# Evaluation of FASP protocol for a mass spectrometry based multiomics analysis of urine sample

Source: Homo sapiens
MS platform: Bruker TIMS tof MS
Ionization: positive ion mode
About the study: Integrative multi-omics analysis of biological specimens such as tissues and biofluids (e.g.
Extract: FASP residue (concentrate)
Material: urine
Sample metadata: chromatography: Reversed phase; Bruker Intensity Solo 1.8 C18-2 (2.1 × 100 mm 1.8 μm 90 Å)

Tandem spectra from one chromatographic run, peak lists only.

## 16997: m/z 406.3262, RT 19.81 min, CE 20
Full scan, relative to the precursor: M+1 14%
Mz = [108.042, 120.838, 317.806, 335.159, 360.321, 361.321, 392.227, 406.325]
y = [20, 3, 3, 9, 15, 15, 10, 100]

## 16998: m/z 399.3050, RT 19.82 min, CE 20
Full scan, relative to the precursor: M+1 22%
Mz = [43.055, 46.065, 61.039, 261.130, 297.275, 343.151, 373.087, 396.732, 399.303]
y = [21, 26, 25, 5, 21, 5, 5, 5, 100]

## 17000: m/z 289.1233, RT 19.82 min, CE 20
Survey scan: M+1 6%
Mz = [64.929, 74.933, 101.979, 127.053, 142.160, 190.086, 289.123]
y = [67, 19, 19, 69, 88, 19, 100]

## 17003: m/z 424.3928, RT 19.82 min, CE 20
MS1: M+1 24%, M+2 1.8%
Mz = [41.040, 43.053, 104.885, 123.842, 133.084, 168.984, 266.283, 277.247, 349.288, 387.328, 424.393]
y = [13, 20, 3, 3, 13, 12, 19, 5, 10, 3, 100]

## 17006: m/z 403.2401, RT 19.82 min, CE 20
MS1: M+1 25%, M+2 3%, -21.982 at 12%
Mz = [45.040, 46.065, 90.012, 135.042, 249.026, 258.101, 322.141, 339.046, 403.246]
y = [19, 17, 3, 12, 3, 3, 12, 3, 100]

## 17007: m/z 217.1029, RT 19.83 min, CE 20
Mz = [40.423, 59.817, 92.633, 102.443, 119.748, 134.613, 192.673, 194.598, 217.099]
y = [17, 17, 17, 17, 17, 17, 17, 17, 100]

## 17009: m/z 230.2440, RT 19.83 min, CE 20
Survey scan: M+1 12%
Mz = [43.063, 44.050, 62.059, 70.066, 71.084, 230.242]
y = [96, 48, 56, 69, 91, 100]

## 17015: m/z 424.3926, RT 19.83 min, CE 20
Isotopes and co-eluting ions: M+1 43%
Mz = [41.037, 45.034, 74.047, 83.905, 115.062, 139.968, 144.826, 173.076, 194.190, 265.714, 344.122, 383.203, 383.299, 385.749, 424.392]
y = [10, 12, 10, 2, 2, 2, 2, 8, 12, 2, 6, 2, 2, 2, 100]

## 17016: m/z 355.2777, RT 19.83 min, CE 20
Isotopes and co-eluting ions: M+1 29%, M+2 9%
Mz = [265.097, 294.042, 300.984, 355.279]
y = [6, 6, 16, 100]

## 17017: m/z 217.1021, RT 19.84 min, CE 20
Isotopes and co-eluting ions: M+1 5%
Mz = [40.979, 60.988, 154.989, 158.017]
y = [100, 100, 100, 100]

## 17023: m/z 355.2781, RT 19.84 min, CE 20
Mz = [58.065, 77.090, 205.863, 239.236, 310.309, 319.296, 355.280]
y = [49, 3, 3, 17, 5, 17, 100]

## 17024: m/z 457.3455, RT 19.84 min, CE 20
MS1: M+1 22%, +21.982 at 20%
Mz = [40.963, 74.942, 113.878, 311.380, 337.269, 347.772, 349.204, 394.731, 439.319, 457.345]
y = [12, 3, 3, 3, 12, 3, 3, 3, 17, 100]

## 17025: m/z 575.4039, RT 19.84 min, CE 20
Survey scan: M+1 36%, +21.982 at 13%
Mz = [43.053, 60.043, 69.926, 114.064, 140.067, 167.810, 192.926, 205.082, 207.063, 229.196, 243.208, 249.985, 367.037, 370.353, 378.329, 393.651, 464.385, 468.271, 476.328, 529.376, 573.422, 575.405]
y = [10, 17, 5, 7, 11, 2, 2, 6, 10, 13, 9, 2, 10, 5, 4, 2, 12, 6, 15, 5, 14, 100]

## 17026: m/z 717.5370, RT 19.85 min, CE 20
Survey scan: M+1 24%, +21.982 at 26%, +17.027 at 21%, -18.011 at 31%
Mz = [59.060, 121.026, 137.129, 147.114, 148.923, 177.158, 317.199, 347.183, 349.169, 350.836, 351.211, 369.343, 373.097, 382.297, 523.482, 577.516, 660.017, 685.510, 715.444, 715.488, 715.521, 717.531]
y = [29, 18, 20, 19, 13, 19, 14, 24, 6, 14, 39, 8, 13, 10, 16, 7, 5, 10, 7, 14, 47, 100]

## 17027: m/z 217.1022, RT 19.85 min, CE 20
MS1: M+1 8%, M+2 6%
Mz = [60.453, 89.560, 174.384, 186.417]
y = [90, 90, 100, 90]

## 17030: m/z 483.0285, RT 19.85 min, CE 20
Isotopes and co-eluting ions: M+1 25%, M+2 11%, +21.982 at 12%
Mz = [40.962, 89.057, 89.942, 96.934, 118.103, 127.146, 130.147, 142.938, 164.919, 166.919, 167.006, 171.003, 186.995, 223.032, 265.043, 327.218, 344.998, 345.999, 415.268, 421.084, 481.363, 483.029]
y = [14, 14, 4, 4, 4, 16, 4, 27, 79, 27, 25, 19, 16, 20, 15, 13, 39, 14, 9, 12, 33, 100]

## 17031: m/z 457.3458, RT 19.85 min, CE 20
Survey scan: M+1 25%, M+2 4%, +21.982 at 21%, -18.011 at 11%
Mz = [81.067, 90.955, 208.960, 240.195, 319.274, 403.238, 441.318, 455.419, 457.345]
y = [13, 3, 3, 15, 12, 25, 11, 11, 100]

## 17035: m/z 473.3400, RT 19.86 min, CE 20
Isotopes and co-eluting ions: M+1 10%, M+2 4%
Mz = [60.044, 97.934, 114.002, 116.054, 142.937, 205.084, 259.041, 260.769, 417.024, 437.743, 455.050, 473.340]
y = [30, 4, 4, 24, 26, 18, 15, 4, 15, 4, 4, 100]

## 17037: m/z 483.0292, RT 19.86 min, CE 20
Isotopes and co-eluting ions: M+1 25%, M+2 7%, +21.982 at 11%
Mz = [40.962, 46.065, 83.888, 125.935, 142.941, 164.917, 169.994, 182.996, 235.027, 239.146, 265.046, 314.986, 325.183, 344.999, 403.071, 404.072, 405.080, 415.193, 422.296, 481.340, 481.359, 483.028]
y = [22, 24, 4, 19, 19, 13, 23, 14, 15, 13, 17, 15, 16, 17, 44, 13, 11, 14, 8, 42, 10, 100]

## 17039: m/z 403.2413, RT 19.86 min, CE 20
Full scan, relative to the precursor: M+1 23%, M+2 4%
Mz = [61.051, 89.113, 191.106, 202.830, 210.002, 231.068, 244.212, 254.042, 279.214, 289.778, 390.850, 403.244]
y = [13, 3, 7, 3, 3, 3, 4, 3, 8, 3, 3, 100]

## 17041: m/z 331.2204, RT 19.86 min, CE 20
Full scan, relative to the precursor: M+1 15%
Mz = [58.064, 72.078, 91.052, 116.089, 290.318, 290.892]
y = [100, 49, 43, 15, 15, 15]

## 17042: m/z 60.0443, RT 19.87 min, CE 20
Mz = [49.881]
y = [100]

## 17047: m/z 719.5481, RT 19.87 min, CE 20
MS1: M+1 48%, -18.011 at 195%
Mz = [59.059, 60.057, 119.089, 124.997, 318.209, 319.217, 349.197, 349.236, 351.208, 352.259, 353.229, 354.230, 383.136, 424.325, 439.198, 495.262, 551.305, 640.516, 663.446, 717.502, 717.531, 719.550]
y = [38, 11, 15, 10, 15, 10, 37, 9, 22, 13, 22, 9, 9, 18, 9, 30, 13, 9, 55, 20, 34, 100]

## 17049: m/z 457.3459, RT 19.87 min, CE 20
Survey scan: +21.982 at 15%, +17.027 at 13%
Mz = [40.960, 46.065, 121.032, 147.139, 159.139, 164.140, 263.048, 271.152, 351.298, 381.037, 415.151, 422.375, 457.346]
y = [9, 13, 10, 2, 15, 5, 2, 8, 2, 2, 18, 6, 100]

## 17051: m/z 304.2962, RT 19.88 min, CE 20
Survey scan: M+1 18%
Mz = [58.064, 65.957, 90.963, 91.055, 107.881, 184.075, 247.174, 267.971, 304.294]
y = [58, 7, 10, 44, 7, 30, 24, 7, 100]

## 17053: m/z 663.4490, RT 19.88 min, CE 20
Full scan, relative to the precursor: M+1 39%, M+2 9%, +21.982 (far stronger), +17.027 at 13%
Mz = [109.100, 147.066, 243.212, 327.077, 341.016, 363.171, 369.350, 370.350, 383.136, 439.198, 440.202, 495.264, 496.270, 497.270, 544.394, 551.322, 552.325, 557.435, 607.379, 608.387, 661.499, 663.449]
y = [9, 8, 14, 22, 10, 8, 27, 18, 64, 100, 37, 72, 12, 6, 7, 22, 14, 8, 31, 16, 6, 63]

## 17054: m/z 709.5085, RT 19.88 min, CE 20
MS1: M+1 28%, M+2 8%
Mz = [41.039, 46.065, 57.069, 147.115, 327.076, 383.137, 439.200, 440.207, 441.207, 495.261, 496.265, 551.323, 552.324, 607.384, 608.406, 663.446, 663.485, 664.452, 665.457, 707.163, 707.479, 709.508]
y = [5, 81, 5, 5, 5, 10, 39, 8, 6, 100, 21, 38, 14, 16, 6, 62, 6, 24, 10, 13, 7, 25]

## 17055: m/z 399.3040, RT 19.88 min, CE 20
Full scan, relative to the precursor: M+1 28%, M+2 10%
Mz = [46.068, 66.941, 229.131, 230.042, 297.294, 298.300, 303.296, 310.164, 310.308, 320.119, 343.168, 347.148, 373.151, 399.304]
y = [9, 2, 11, 2, 7, 8, 8, 2, 8, 4, 2, 2, 2, 100]

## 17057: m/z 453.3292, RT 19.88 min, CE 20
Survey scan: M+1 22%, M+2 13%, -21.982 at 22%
Mz = [61.038, 133.088, 142.937, 187.034, 201.044, 241.846, 242.096, 385.174, 413.261, 437.204, 453.331]
y = [27, 22, 27, 100, 32, 6, 6, 24, 24, 20, 78]

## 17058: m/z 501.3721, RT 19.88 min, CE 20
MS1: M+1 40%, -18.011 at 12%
Mz = [60.041, 60.055, 91.090, 105.072, 139.110, 220.995, 234.906, 422.689, 425.151, 438.372, 501.366]
y = [10, 14, 5, 40, 47, 5, 5, 5, 18, 13, 100]

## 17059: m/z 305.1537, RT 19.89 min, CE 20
Mz = [58.064, 83.308, 91.054, 117.448, 163.750, 170.931, 192.137, 211.293, 213.239, 244.223, 301.844, 305.153]
y = [55, 6, 25, 6, 6, 6, 28, 6, 23, 27, 6, 100]

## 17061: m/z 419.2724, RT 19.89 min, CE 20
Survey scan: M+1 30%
Mz = [41.041, 112.047, 133.084, 259.216, 332.071, 358.932, 382.985, 400.152, 419.273]
y = [4, 4, 3, 1, 3, 1, 2, 1, 100]

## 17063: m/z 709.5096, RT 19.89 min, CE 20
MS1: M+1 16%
Mz = [46.065, 119.084, 279.230, 327.080, 342.199, 383.137, 384.140, 439.199, 440.200, 495.028, 495.261, 496.266, 551.325, 552.330, 607.386, 608.388, 663.447, 664.451, 665.460, 707.160, 707.489, 709.502]
y = [95, 4, 4, 4, 4, 11, 4, 28, 13, 4, 100, 28, 32, 11, 15, 9, 73, 32, 8, 14, 5, 19]

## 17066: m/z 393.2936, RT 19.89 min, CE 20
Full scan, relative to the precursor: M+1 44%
Mz = [57.070, 72.090, 121.043, 149.022, 161.006, 167.045, 169.104, 184.073, 198.245, 250.940, 265.186, 305.130, 393.296]
y = [88, 47, 35, 100, 13, 57, 28, 59, 13, 13, 13, 79, 87]

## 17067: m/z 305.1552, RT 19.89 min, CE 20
Mz = [58.064, 63.800, 80.477, 83.081, 91.053, 131.322, 147.985, 183.214, 212.234, 212.247, 212.261, 227.854, 245.120, 255.788, 305.155]
y = [100, 3, 3, 9, 10, 3, 3, 3, 24, 18, 13, 3, 13, 3, 56]

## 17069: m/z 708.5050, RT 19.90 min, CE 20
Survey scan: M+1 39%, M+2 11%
Mz = [46.065, 58.074, 252.046, 284.033, 327.072, 337.220, 341.204, 363.168, 383.134, 384.138, 439.199, 440.202, 495.260, 496.264, 551.321, 552.334, 607.384, 663.445, 664.453, 665.453, 706.560, 708.502]
y = [89, 5, 6, 5, 10, 7, 6, 7, 9, 5, 58, 15, 100, 35, 59, 6, 17, 59, 21, 9, 7, 45]

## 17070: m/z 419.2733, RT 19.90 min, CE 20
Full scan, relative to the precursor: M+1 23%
Mz = [43.055, 83.908, 84.042, 117.031, 127.035, 220.031, 311.078, 337.901, 352.675, 371.145, 373.230, 375.215, 386.361, 417.001, 419.272]
y = [5, 1, 4, 1, 4, 3, 3, 1, 4, 4, 3, 2, 3, 2, 100]

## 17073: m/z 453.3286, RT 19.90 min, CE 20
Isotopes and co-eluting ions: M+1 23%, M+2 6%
Mz = [60.044, 142.933, 187.034, 188.039, 226.806, 233.153, 253.136, 253.196, 263.291, 324.054, 333.202, 385.172, 404.920, 410.346, 413.133, 413.259, 453.328]
y = [35, 19, 51, 34, 6, 19, 21, 18, 6, 6, 6, 23, 6, 26, 6, 100, 75]

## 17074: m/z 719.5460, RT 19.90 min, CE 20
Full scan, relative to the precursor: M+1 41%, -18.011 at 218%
Mz = [42.036, 59.061, 60.080, 235.147, 243.173, 295.224, 333.199, 347.180, 349.194, 349.236, 350.198, 351.209, 369.350, 387.959, 495.264, 603.437, 663.447, 716.940, 717.226, 717.516, 717.542, 719.549]
y = [12, 44, 20, 10, 14, 9, 12, 10, 15, 14, 24, 75, 11, 8, 44, 9, 21, 10, 10, 16, 40, 100]

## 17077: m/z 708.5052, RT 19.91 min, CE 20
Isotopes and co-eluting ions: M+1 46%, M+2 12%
Mz = [46.065, 57.070, 327.074, 341.205, 344.013, 369.352, 380.844, 439.199, 440.201, 495.262, 495.291, 496.263, 497.264, 551.326, 552.333, 607.385, 608.390, 663.445, 664.449, 665.453, 706.571, 708.505]
y = [100, 6, 5, 5, 5, 6, 6, 24, 15, 88, 6, 59, 6, 22, 9, 16, 8, 61, 30, 11, 5, 49]

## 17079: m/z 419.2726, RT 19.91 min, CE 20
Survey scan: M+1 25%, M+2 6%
Mz = [41.039, 61.040, 71.086, 105.018, 119.869, 157.061, 304.082, 315.859, 333.165, 378.128, 409.429, 419.273]
y = [3, 2, 4, 4, 1, 2, 1, 1, 2, 3, 1, 100]

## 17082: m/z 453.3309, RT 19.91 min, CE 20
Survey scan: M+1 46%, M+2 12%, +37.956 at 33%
Mz = [79.062, 85.100, 91.971, 114.057, 187.035, 235.881, 312.021, 326.218, 338.054, 413.265, 430.271, 453.330]
y = [5, 13, 5, 5, 89, 5, 5, 14, 5, 26, 5, 100]

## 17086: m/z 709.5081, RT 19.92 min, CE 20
Mz = [46.065, 57.069, 327.079, 383.136, 384.139, 439.199, 441.206, 495.262, 496.265, 497.267, 551.322, 552.326, 607.387, 608.392, 663.446, 664.449, 664.481, 665.456, 666.460, 707.163, 707.491, 709.507]
y = [71, 5, 5, 9, 5, 32, 5, 100, 30, 9, 29, 16, 21, 12, 49, 30, 5, 6, 5, 16, 6, 26]

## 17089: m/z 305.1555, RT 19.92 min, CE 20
Mz = [58.063, 91.053, 113.288, 191.142, 213.239, 228.307, 243.046, 305.156]
y = [25, 19, 4, 17, 13, 16, 4, 100]

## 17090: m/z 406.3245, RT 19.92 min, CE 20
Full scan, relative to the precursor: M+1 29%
Mz = [57.069, 60.044, 60.088, 184.073, 223.171, 287.753, 360.316, 361.323, 397.816, 406.322]
y = [55, 64, 96, 93, 49, 16, 87, 100, 16, 93]

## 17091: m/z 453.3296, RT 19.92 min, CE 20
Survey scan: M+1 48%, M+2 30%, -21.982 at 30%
Mz = [42.020, 78.091, 102.091, 142.937, 145.921, 153.069, 172.059, 187.034, 199.090, 253.033, 356.888, 387.136, 413.261, 453.329]
y = [28, 25, 27, 40, 7, 7, 7, 96, 16, 7, 7, 19, 17, 100]

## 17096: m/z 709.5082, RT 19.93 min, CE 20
Mz = [41.040, 46.065, 147.116, 150.047, 371.016, 383.139, 384.148, 439.200, 440.206, 495.262, 496.265, 497.274, 551.323, 552.330, 559.401, 607.386, 608.388, 663.447, 664.452, 665.454, 707.164, 709.508]
y = [7, 96, 6, 7, 5, 9, 7, 43, 16, 99, 58, 5, 80, 12, 5, 21, 14, 100, 45, 16, 18, 38]

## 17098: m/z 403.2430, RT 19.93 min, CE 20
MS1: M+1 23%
Mz = [42.034, 118.089, 198.128, 285.202, 329.928, 403.243]
y = [31, 6, 14, 18, 6, 100]

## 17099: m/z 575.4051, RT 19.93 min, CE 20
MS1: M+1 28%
Mz = [121.099, 134.998, 147.124, 164.918, 182.925, 205.079, 209.076, 222.876, 255.229, 256.229, 283.260, 359.205, 407.197, 441.057, 573.388, 573.427, 575.404]
y = [21, 14, 3, 13, 3, 14, 35, 13, 12, 8, 21, 5, 25, 3, 15, 7, 100]

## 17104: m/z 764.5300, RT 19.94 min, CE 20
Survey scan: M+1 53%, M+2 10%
Mz = [43.018, 60.044, 101.069, 102.089]
y = [4, 100, 4, 14]

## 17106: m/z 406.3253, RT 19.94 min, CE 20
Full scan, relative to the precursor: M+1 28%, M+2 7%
Mz = [149.042, 263.150, 270.710, 290.029, 360.323, 371.219, 406.321]
y = [11, 50, 11, 11, 22, 11, 100]

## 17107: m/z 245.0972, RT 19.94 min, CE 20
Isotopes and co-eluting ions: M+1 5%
Mz = [58.065, 62.058, 134.095, 225.011]
y = [100, 97, 22, 16]

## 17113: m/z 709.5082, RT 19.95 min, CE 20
Mz = [46.065, 47.063, 327.075, 342.231, 369.346, 383.135, 439.200, 440.199, 441.206, 495.262, 496.265, 497.267, 551.325, 552.330, 607.387, 608.384, 663.447, 664.454, 665.454, 707.162, 707.487, 709.509]
y = [61, 4, 5, 4, 8, 10, 24, 6, 7, 73, 24, 6, 33, 11, 9, 7, 100, 41, 9, 18, 10, 13]

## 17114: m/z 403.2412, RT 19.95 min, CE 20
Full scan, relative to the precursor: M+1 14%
Mz = [43.056, 111.003, 136.932, 137.831, 159.036, 313.319, 351.319, 403.243]
y = [16, 4, 3, 3, 23, 11, 3, 100]

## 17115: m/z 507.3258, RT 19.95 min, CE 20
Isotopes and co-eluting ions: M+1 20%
Mz = [45.034, 46.067, 128.128, 148.923, 228.132, 318.114, 330.740, 334.374, 407.427, 421.216, 439.148, 464.409, 507.325]
y = [32, 31, 5, 26, 22, 5, 5, 5, 8, 13, 13, 23, 100]

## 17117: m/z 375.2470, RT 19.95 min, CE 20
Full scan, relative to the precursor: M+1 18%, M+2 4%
Mz = [61.031, 83.049, 145.076, 198.123, 249.107, 255.739, 276.042, 286.176, 294.884, 343.704, 348.758, 375.248]
y = [1, 3, 2, 1, 6, 2, 1, 2, 1, 1, 1, 100]

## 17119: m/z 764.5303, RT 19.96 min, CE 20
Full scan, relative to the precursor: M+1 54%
Mz = [60.044, 102.090, 184.073]
y = [100, 22, 4]

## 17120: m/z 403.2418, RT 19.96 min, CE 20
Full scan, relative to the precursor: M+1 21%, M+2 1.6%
Mz = [122.976, 129.986, 239.944, 272.850, 283.262, 292.960, 358.303, 372.083, 403.241]
y = [3, 13, 3, 3, 11, 3, 10, 3, 100]

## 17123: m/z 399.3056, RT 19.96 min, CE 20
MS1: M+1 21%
Mz = [43.030, 46.065, 57.071, 71.086, 89.965, 109.089, 173.211, 242.052, 255.170, 297.279, 320.124, 322.315, 331.223, 339.086, 339.343, 349.357, 391.042, 399.304]
y = [6, 85, 17, 25, 6, 6, 6, 6, 36, 24, 26, 20, 6, 14, 10, 6, 6, 100]

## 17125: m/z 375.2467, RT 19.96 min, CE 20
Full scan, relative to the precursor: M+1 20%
Mz = [45.033, 98.063, 121.104, 164.008, 222.106, 224.841, 250.111, 269.996, 317.386, 329.283, 375.248]
y = [4, 1, 1, 3, 1, 1, 2, 4, 1, 2, 100]

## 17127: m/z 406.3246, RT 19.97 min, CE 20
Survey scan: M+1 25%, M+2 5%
Mz = [53.932, 98.982, 166.850, 218.972, 236.982, 257.168, 282.757, 319.216, 360.315, 360.342, 380.798, 406.323]
y = [7, 31, 7, 7, 22, 7, 7, 38, 28, 12, 7, 100]

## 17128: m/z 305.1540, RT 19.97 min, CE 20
Mz = [43.636, 58.066, 91.052, 92.056, 106.562, 106.630, 110.517, 126.783, 191.175, 275.959, 296.089, 305.153]
y = [4, 21, 42, 28, 4, 4, 4, 4, 4, 4, 4, 100]

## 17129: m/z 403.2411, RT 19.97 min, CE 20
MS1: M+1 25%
Mz = [48.036, 48.045, 244.965, 271.751, 313.806, 325.195, 377.068, 403.243]
y = [3, 3, 3, 3, 3, 3, 3, 100]
